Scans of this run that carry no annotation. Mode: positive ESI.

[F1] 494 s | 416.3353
416.3349	1000
144.1001	179
184.0704	174
237.2282	137
119.0825	113
351.0932	88
384.1185	86
302.8488	85
339.2572	85
145.0499	81
311.0566	81
105.0690	79
235.0536	79
275.1339	79
86.0337	77
251.9765	77
357.8491	77
272.9627	76
329.1739	75
133.0674	74
135.1183	74
167.1446	74

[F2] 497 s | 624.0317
622.0286	1000
540.0045	114
477.9893	48
624.0381	40
558.0159	39
475.9933	28
393.9681	27
455.9858	24
413.9760	21
541.0047	21

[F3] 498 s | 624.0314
622.0285	1000
540.0045	137
558.0124	59
477.9901	47
393.9700	31
331.9552	30
624.0359	27
455.9857	24
475.9903	23
413.9734	21
541.0117	21

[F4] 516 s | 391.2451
391.2444	1000
389.2239	201
184.0727	147
247.9305	147
124.9968	144
192.8914	144
258.9687	137
195.9495	129
253.7492	127
337.2121	125
374.6606	123
260.0395	122
307.0056	122
315.1703	120
249.9590	117
104.1095	112
274.8914	112
324.8863	112
367.1786	112
284.0996	110
169.0103	105
210.9730	105

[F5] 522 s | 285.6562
184.0735	1000
136.9318	951
192.9572	690
154.9423	417
198.9695	382
118.9214	374
112.9902	360
104.1058	352
124.9975	338
162.9446	330
210.9697	289
180.9564	287
228.9770	216
208.0039	149
139.0277	148
172.9529	148
135.9198	146
224.0971	140
163.9533	134
190.9613	131
237.9962	130
166.0640	117

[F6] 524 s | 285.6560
184.0733	1000
136.9291	441
162.9453	432
180.9561	344
192.9551	314
118.9192	290
154.9403	246
112.9895	214
210.9661	213
104.1060	211
124.9979	129
135.9225	126
172.9493	123
198.9688	121
131.0009	120
166.0632	118
181.0252	94
228.9826	93
240.0268	92
216.9773	90
254.9982	82
277.1557	81

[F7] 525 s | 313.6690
184.0735	1000
136.9286	603
112.9904	287
162.9474	274
118.9194	256
104.1068	252
180.9566	247
237.9954	214
240.0953	207
226.0169	201
268.1492	176
258.0136	158
192.9598	152
196.9312	134
149.0403	127
109.0984	125
118.8880	125
104.9069	120
277.1531	120
139.0310	116
269.3023	116
297.0787	116

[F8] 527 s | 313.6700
184.0740	1000
136.9300	579
112.9885	561
104.1064	462
237.9934	433
255.9999	419
210.9662	387
124.9982	323
295.1906	320
254.9900	317
142.0357	279
192.9580	273
196.9284	270
162.9446	265
139.0299	250
194.0594	235
268.1510	212
154.9651	201
185.0814	201
250.9509	201
269.2989	201
130.0267	198

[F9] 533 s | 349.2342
349.2332	1000
184.0744	155
347.2176	125
110.0129	123
288.9030	122
198.9725	113
221.1192	109
226.9136	109
333.2326	109
176.0048	107
219.0444	105
198.1029	104
199.0090	104
306.9460	104
228.9719	102
255.0440	99
341.0453	99
98.9815	95
191.9415	95
306.8972	95
164.0177	94
191.1069	94

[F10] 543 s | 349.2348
349.2339	1000
136.9316	186
157.9050	149
184.0703	149
137.0035	137
268.9172	131
165.1131	129
215.1416	129
222.9292	129
269.1098	129
271.9348	129
154.9464	125
169.1034	125
251.1056	125
270.1065	123
313.0926	123
151.0094	121
180.8941	121
219.0829	121
310.1064	121
162.1345	117
300.9596	117

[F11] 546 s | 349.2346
349.2361	1000
171.0292	169
227.9313	102
269.1163	100
108.0822	99
191.0425	96
157.0633	93
249.1478	92
318.9266	92
180.9580	90
198.9754	90
184.0935	89
240.9144	89
113.9768	87
195.1118	87
284.9824	87
209.1189	84
97.9879	83
153.0782	83
307.1163	83
157.0134	82
230.0908	82

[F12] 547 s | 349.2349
349.2323	1000
193.0589	133
209.1157	98
241.1211	95
265.1349	93
199.0248	91
228.8697	89
119.1094	88
124.9973	88
319.0936	87
264.1376	84
179.0705	82
294.2454	82
174.0985	81
311.1166	80
222.0830	78
250.9353	78
127.0663	77
218.0471	77
269.0053	77
148.0815	76
236.9212	76

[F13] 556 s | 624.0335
622.0289	1000
540.0035	127
558.0205	53
477.9895	50
393.9688	42
624.0314	36
455.9875	29
475.9930	25

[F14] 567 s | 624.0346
622.0295	1000
540.0063	161
477.9900	58
558.0148	42
455.9884	37
393.9695	36
624.0300	31
475.9904	31
541.0078	28
331.9516	24
415.9728	23
413.9759	22

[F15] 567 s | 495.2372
184.0700	1000
477.2207	231
313.2734	195
478.2263	187
168.9611	163
104.1071	161
346.8108	153
359.1797	153
443.4886	151
330.1447	137
297.8616	130
377.7448	130
277.9673	125
282.9400	125
379.2161	124
98.0649	122
230.9974	122
249.1573	122
421.1815	122
216.9202	120
98.9875	118
205.1512	118

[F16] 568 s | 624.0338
622.0286	1000
540.0063	133
558.0157	48
475.9888	46
477.9907	44
624.0314	33
393.9721	33
455.9864	29
415.9715	23
413.9787	20

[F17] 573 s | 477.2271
474.3469	1000
383.1912	624
159.8442	611
318.0458	483
339.1115	483
328.9813	470
124.9951	456
324.0796	443
388.1196	429
322.6516	423
436.8163	423
211.9975	416
244.8844	416
271.9939	409
371.3203	409
208.9945	403
341.0787	403
448.2372	403
171.1099	396
395.0431	396
412.0336	396
416.2213	396

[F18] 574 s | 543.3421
487.2785	1000
146.9801	262
184.0730	257
488.2817	210
341.3081	162
477.2292	156
104.1047	145
478.2374	128
342.3112	122
506.3547	94
210.9701	89
154.9413	87
459.2142	84
443.2465	79
534.2479	72
302.1395	70
365.1487	69
346.0958	68
197.0012	66
415.4300	66
163.0179	65
363.8606	65

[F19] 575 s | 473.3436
473.3447	1000
149.0859	142
286.1057	137
132.9847	128
358.0754	128
200.9173	125
350.9743	125
260.9453	123
326.9377	123
198.9642	116
333.1021	115
278.9769	111
345.3964	111
403.2378	111
343.1954	109
235.8472	108
252.0021	108
293.2051	108
183.9343	106
199.1552	106
346.2588	106
376.0215	106

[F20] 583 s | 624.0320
622.0291	1000
540.0039	156
477.9897	54
558.0143	32
393.9712	31
475.9930	30
415.9712	29
624.0287	26
455.9871	26

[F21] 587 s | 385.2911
385.2884	1000
370.2357	172
217.0608	170
368.2814	155
317.9570	153
219.0828	147
321.0876	145
176.9356	143
141.0183	140
301.0161	140
293.0653	134
318.2267	134
380.1971	134
133.0696	132
226.2637	132
206.9223	123
238.8642	123
253.1407	123
268.9629	123
299.1682	123
315.0218	123
324.3293	123

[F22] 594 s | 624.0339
622.0285	1000
540.0059	141
477.9873	53
558.0135	43
624.0317	30
393.9701	29
475.9911	27
455.9874	26
415.9730	21

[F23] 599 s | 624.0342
622.0288	1000
540.0056	121
477.9887	66
558.0142	52
475.9927	47
624.0290	42
415.9732	34
393.9684	31
455.9890	30
413.9762	23
541.0067	22

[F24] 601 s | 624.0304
622.0292	1000
540.0052	112
558.0145	45
477.9892	43
393.9697	31
475.9943	27
413.9770	26
455.9878	25
624.0319	25
415.9719	23
541.0073	21

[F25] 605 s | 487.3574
487.3625	1000
314.2675	166
437.1911	157
328.9008	149
399.2238	135
393.8972	126
333.1787	124
408.0724	124
419.1666	124
389.1359	121
219.8940	117
199.1413	115
230.9946	115
353.1031	115
442.9987	115
340.2780	114
356.1539	114
375.1194	114
295.0383	110
335.8578	110
475.9922	108
208.0808	107

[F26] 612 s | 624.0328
622.0294	1000
540.0049	142
477.9883	71
558.0155	44
393.9688	34
455.9847	24
624.0356	24
415.9706	23
541.0117	22
475.9965	20

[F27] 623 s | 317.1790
317.1777	1000
91.0538	154
119.0183	151
143.0107	142
110.9752	137
159.0903	133
146.9913	101
158.0777	99
117.0700	98
149.0690	98
152.9429	98
197.0123	98
115.0524	95
227.0939	95
133.0263	93
205.0487	93
286.1698	93
172.0381	92
205.0943	92
126.0454	90
151.0902	89
181.0790	89

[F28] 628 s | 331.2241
331.2214	1000
303.1928	196
131.0046	168
211.0714	142
318.1767	113
317.1901	108
190.0741	97
242.9884	97
132.0523	90
163.8828	86
247.0789	86
259.1514	85
206.0759	83
127.9901	82
206.9540	82
145.1033	81
275.1410	81
150.9826	79
154.9851	79
183.1255	79
139.1129	78
136.9361	75

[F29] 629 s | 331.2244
331.2214	1000
317.1768	273
285.1644	212
165.0084	151
226.1592	149
250.0504	149
257.0859	141
240.2353	139
222.9442	137
205.0544	135
261.0002	135
307.0895	131
322.2373	129
187.0815	127
154.9350	125
283.1043	125
319.1971	125
174.0567	120
318.1787	120
239.9577	112
184.9886	110
217.1168	110

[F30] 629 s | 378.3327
378.3316	1000
317.1781	301
141.9702	181
335.1836	156
225.0369	152
341.1770	152
111.9841	149
176.0013	149
301.1857	145
143.0917	140
190.0232	122
338.0790	120
193.9932	115
241.0905	113
175.0991	112
228.8850	112
247.0039	112
305.2126	110
115.9787	108
131.0798	108
183.0044	106
320.0225	106

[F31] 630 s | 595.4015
317.1794	1000
335.1884	596
318.1839	231
341.1805	175
336.1953	138
353.2074	95
301.2040	93
193.0491	90
312.1111	86
457.3809	78
351.0467	76
438.1237	74
473.0917	73
95.0843	72
385.0716	72
169.0984	69
257.1912	69
338.1888	69
184.0685	68
288.1732	68
340.0213	68
462.2681	67

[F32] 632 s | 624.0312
622.0285	1000
540.0055	111
477.9886	54
558.0147	51
624.0318	48
475.9922	36
393.9680	33
455.9856	31
541.0078	24
415.9712	20

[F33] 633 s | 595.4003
317.1808	1000
335.1879	463
341.1754	332
318.1790	153
184.0758	149
465.5464	101
126.0164	96
164.9930	96
225.1008	95
372.1765	93
456.7807	93
131.0820	90
360.2972	90
208.0652	88
454.9832	88
456.0664	86
215.9511	85
521.0660	85
105.0682	84
231.0885	84
137.1294	82
194.0652	81

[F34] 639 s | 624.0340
622.0302	1000
540.0043	116
477.9871	43
558.0169	42
475.9940	26
393.9701	25
455.9841	25
331.9528	23
624.0325	23
413.9768	22
415.9724	22

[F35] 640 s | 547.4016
311.1885	1000
293.1798	596
329.2022	523
545.4061	311
545.3703	266
341.3053	217
312.1922	208
184.0793	201
294.1829	175
120.9616	164
510.7912	138
311.0959	135
200.9880	124
508.9756	119
457.1001	117
210.0260	115
329.1222	115
531.9394	115
219.2098	112
143.0513	110
345.0898	110
213.0771	108

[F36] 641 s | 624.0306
622.0292	1000
540.0062	148
477.9898	62
558.0165	42
624.0306	40
475.9928	34
393.9717	34
413.9745	27
455.9883	23
415.9714	23
541.0107	21

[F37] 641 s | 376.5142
311.1861	1000
293.1795	856
329.1993	312
312.1915	269
183.1094	194
305.1709	180
331.2187	163
231.8756	156
124.0181	153
165.0954	153
252.9954	153
317.1807	153
313.1979	151
277.2016	149
138.9534	146
127.9947	144
229.0896	141
318.1845	139
189.0385	137
231.9726	137
321.0916	134
305.0805	132

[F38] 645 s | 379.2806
293.1781	1000
311.1890	852
294.1823	250
329.1978	200
330.2132	184
379.2760	151
295.1935	127
313.1943	114
187.0717	95
312.1894	93
331.2201	93
317.1705	91
317.2032	86
251.1279	83
181.9532	73
165.0299	67
93.0767	65
170.0365	63
299.1960	63
201.0883	62
174.0696	59
185.0833	59

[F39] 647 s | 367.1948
367.1938	1000
104.9962	144
169.0452	138
253.1187	137
255.0667	137
313.2091	118
193.0823	115
222.0833	115
135.0792	111
317.2011	106
321.1862	105
225.1009	100
139.0073	99
265.8940	99
337.1577	99
351.2110	99
131.0001	97
232.9223	97
145.0793	96
147.0782	96
169.0222	96
242.0648	94

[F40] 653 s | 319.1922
319.1935	1000
239.0955	156
189.0903	101
317.1742	101
97.9655	99
107.0824	97
137.0688	94
161.1380	89
148.1151	78
295.1939	76
129.9912	73
169.1061	72
123.1154	70
129.0958	70
169.0515	69
277.2047	68
105.0661	67
136.1174	67
153.0133	67
163.1499	66
217.1899	65
161.0164	64

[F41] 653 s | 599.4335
337.2043	1000
319.1942	752
338.2082	223
320.1968	217
355.2156	80
339.2144	46
303.2142	43
356.2176	37
321.2307	31
341.1940	28
321.1949	24
317.1785	23

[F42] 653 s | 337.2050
319.1935	1000
337.2060	984
151.0045	392
153.0185	366
170.9927	310
176.9853	310
164.9939	289
185.0112	269
156.9755	241
174.9904	241
191.0065	241
132.9922	226
150.9767	223
164.9706	219
335.1519	217
155.0147	212
225.0430	212
199.0052	209
169.0145	199
209.0866	190
110.9695	187
163.9848	185

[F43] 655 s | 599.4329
337.2047	1000
319.1942	855
320.1967	210
338.2057	207
355.2171	94
104.1056	35
339.2130	31
543.3389	31
321.2049	27
337.9040	22
356.2175	22

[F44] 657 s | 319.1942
319.1944	1000
133.0363	101
173.0734	94
189.0411	91
249.1166	89
317.1928	87
150.9435	85
105.0050	81
257.0903	81
110.9704	78
241.1090	78
123.0139	77
151.0755	77
63.0428	76
97.9645	72
127.0058	72
147.1217	69
149.0277	68
203.0529	68
140.0134	67
239.1598	67
142.9822	66

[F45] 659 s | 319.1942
319.1937	1000
128.9866	155
133.0345	133
223.1011	129
207.1029	128
153.0241	126
147.1249	123
151.0388	119
133.1018	113
95.0836	105
158.1052	100
168.0457	100
185.0643	100
201.1713	99
140.0205	92
280.1184	90
119.0817	89
175.1401	89
181.0493	89
159.9953	88
169.0492	88
239.0865	88

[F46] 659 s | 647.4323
367.1939	1000
368.1973	304
343.1958	221
361.2090	50
385.2083	43
344.1965	42
369.2042	38
327.2173	32
629.4413	31
351.2127	22
630.4512	22
337.2076	21

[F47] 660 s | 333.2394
319.1961	1000
333.2397	445
133.0995	301
311.1881	253
110.9739	237
320.1992	235
150.1376	224
200.9004	221
207.0555	200
142.0507	189
202.1577	181
149.0057	179
94.9950	176
131.0866	176
231.0670	176
294.1943	176
160.0582	173
249.1039	173
163.0380	171
321.2263	171
110.1049	168
183.0958	168

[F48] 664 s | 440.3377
337.2017	1000
319.1953	692
338.2085	172
320.1964	146
343.1892	121
339.2166	104
189.1632	89
355.2179	89
341.2184	88
334.2837	85
270.1785	78
149.0179	73
321.1964	73
323.1934	73
139.1058	69
133.0901	68
166.1325	68
298.1983	68
119.0834	64
123.1176	63
318.1949	63
219.2066	62

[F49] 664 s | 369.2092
367.1957	1000
369.2064	886
319.1945	404
110.9764	306
320.2039	306
323.1945	236
338.1979	236
181.0495	222
325.2031	203
123.1132	184
163.1067	184
156.1419	176
200.0243	176
209.0838	176
301.1476	176
193.0582	173
167.0365	171
276.1024	171
295.1988	171
217.0697	168
239.1167	168
131.0182	165

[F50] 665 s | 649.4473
369.2103	1000
367.1939	996
368.1941	330
370.2106	238
327.2142	120
385.2129	120
373.2163	119
387.2284	99
343.1909	93
344.1925	89
349.2102	68
353.2357	64
371.1885	64
371.2151	57
303.2199	54
351.2115	45
347.1756	44
629.4474	44
378.8907	40
362.1960	40
339.2195	39
345.2010	37

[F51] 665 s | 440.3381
337.2042	1000
319.1938	781
175.1506	190
338.2121	185
355.2234	180
339.2138	146
335.2160	130
183.0716	124
343.2055	110
219.1328	105
212.9259	103
107.0831	100
129.9951	100
137.1434	99
179.1417	99
189.0055	99
193.1569	99
181.0575	97
309.1715	97
373.2020	97
133.9781	96
392.2003	96

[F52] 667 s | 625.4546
622.0287	1000
623.0298	427
343.1934	340
361.2055	97
540.0053	90
344.1946	69
475.9936	59
455.9921	58
541.0108	56
319.1968	53
558.0182	48
477.9892	47
321.2273	38
186.9616	38
606.4568	37
351.9616	36
393.9730	36
605.4519	31
373.9600	31
415.9738	28
394.9748	28
322.2327	27

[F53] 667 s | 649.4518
367.1933	1000
369.2085	621
368.1942	376
370.2114	147
385.2152	116
343.1898	109
349.2100	75
373.2127	72
647.4926	66
344.1908	62
387.2182	62
647.4547	60
351.2111	53
271.1018	51
327.2159	51
468.7165	45
629.4717	43
267.2163	43
546.8685	41
364.2184	41
477.9260	41
328.2195	40

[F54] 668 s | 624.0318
622.0289	1000
540.0032	113
477.9904	62
343.1954	53
558.0129	45
475.9942	44
344.1983	30
393.9708	29
624.0322	28
455.9881	28
361.2034	24
413.9759	21

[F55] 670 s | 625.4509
622.0280	1000
623.0307	523
343.1933	266
540.0035	162
541.0098	100
558.0170	91
344.1946	84
455.9850	78
477.9886	68
367.1921	65
475.9895	56
311.9407	52
361.2073	49
393.9671	49
287.9456	48
369.2064	48
331.9531	46
559.0283	43
325.2123	41
605.4454	39
289.9404	33
351.9546	33

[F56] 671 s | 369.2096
369.2114	1000
367.1960	681
131.0865	215
261.1140	215
324.2372	215
124.9884	206
97.9664	189
263.0521	189
147.1167	169
245.0900	166
302.1498	166
349.1665	159
135.1202	155
216.0650	155
153.0658	152
209.1211	152
158.0326	150
268.8846	150
279.9750	150
309.9943	150
191.0382	146
269.1066	146

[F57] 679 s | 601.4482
345.2097	1000
337.2069	468
363.2189	463
346.2127	357
343.1958	284
319.1933	272
338.2042	230
325.2087	178
364.2250	131
344.1988	120
543.3471	107
320.1965	98
339.2054	93
151.1465	85
347.2194	77
321.2288	74
302.2178	62
219.0800	60
303.2186	59
587.4578	57
361.2051	56
331.2174	55

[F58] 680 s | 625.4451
622.0283	1000
623.0322	411
345.2091	286
540.0037	162
369.2092	140
363.2173	74
455.9822	69
558.0164	65
343.1931	50
477.9904	46
346.2109	46
269.9370	45
393.9674	45
541.0103	44
367.1949	40
291.9433	36
290.9274	33
413.9808	32
331.9572	31
475.9970	31
325.2172	30
333.9414	29

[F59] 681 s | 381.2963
331.2153	1000
295.1924	812
313.2044	638
360.2477	469
332.2206	299
381.2945	241
296.2000	208
361.2463	175
297.2350	134
233.1105	131
109.0998	119
314.2069	116
135.1210	112
311.9633	111
342.2351	101
345.2124	99
159.1204	96
175.0756	96
343.2029	96
153.0905	93
159.0375	93
186.9290	91

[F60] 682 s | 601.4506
345.2087	1000
363.2210	413
346.2121	259
319.1929	127
364.2191	123
337.2007	105
343.1984	96
321.2245	84
320.2008	72
263.2366	60
149.1305	50
365.2321	44
338.2160	43
361.2201	42
301.2081	39
543.3646	37
95.0817	34
303.2138	33
386.2283	32
397.3924	32
347.2087	31
247.1039	31

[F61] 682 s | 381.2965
313.2029	1000
331.2141	683
295.1933	576
296.1989	167
360.2467	161
332.2216	153
314.2065	143
381.2937	104
201.0914	77
345.2217	73
187.0719	65
333.2432	63
342.2393	63
297.2041	62
227.0546	58
290.0884	57
140.0864	54
281.2119	54
292.1122	52
315.2016	52
167.1203	51
165.9658	50

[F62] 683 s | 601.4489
345.2090	1000
363.2199	316
346.2124	237
347.2089	126
343.1957	119
364.2175	104
319.1916	80
337.2017	79
321.2220	70
361.1978	67
325.2121	55
543.3403	52
365.2287	45
322.2227	41
314.2064	40
344.1986	39
137.1317	37
261.9493	37
265.8938	37
306.2247	37
451.3184	36
251.0804	36

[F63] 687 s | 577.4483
321.2085	1000
339.2193	910
340.2219	382
337.2076	312
357.2279	299
322.2189	252
313.1933	227
184.0702	200
295.1867	193
319.1964	162
166.0660	154
266.0336	135
359.2502	128
301.1097	125
338.2024	125
373.4099	121
355.2342	111
105.1151	107
233.1806	107
95.0940	106
125.0976	106
263.0588	106

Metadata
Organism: Mus musculus
MS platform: maXis
Preparation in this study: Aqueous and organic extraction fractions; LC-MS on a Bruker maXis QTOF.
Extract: aqueous
Dataset: Mouse dataset
